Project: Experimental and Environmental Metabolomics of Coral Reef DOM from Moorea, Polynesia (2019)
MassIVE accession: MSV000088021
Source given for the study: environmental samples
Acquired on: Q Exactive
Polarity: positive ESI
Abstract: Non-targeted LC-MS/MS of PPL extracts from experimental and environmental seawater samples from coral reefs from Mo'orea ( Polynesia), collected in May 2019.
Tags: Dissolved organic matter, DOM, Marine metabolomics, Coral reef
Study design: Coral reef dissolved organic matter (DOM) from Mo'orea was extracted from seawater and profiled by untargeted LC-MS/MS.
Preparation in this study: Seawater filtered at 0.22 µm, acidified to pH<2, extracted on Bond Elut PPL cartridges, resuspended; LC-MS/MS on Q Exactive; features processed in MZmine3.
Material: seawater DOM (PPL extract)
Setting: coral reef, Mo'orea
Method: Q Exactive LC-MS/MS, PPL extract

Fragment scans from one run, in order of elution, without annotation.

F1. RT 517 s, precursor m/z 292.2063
113.0600 1
135.0806 1
165.1151 1
180.1387 2
247.2067 1
257.1544 1
257.1912 1
275.1649 1
292.2066 100
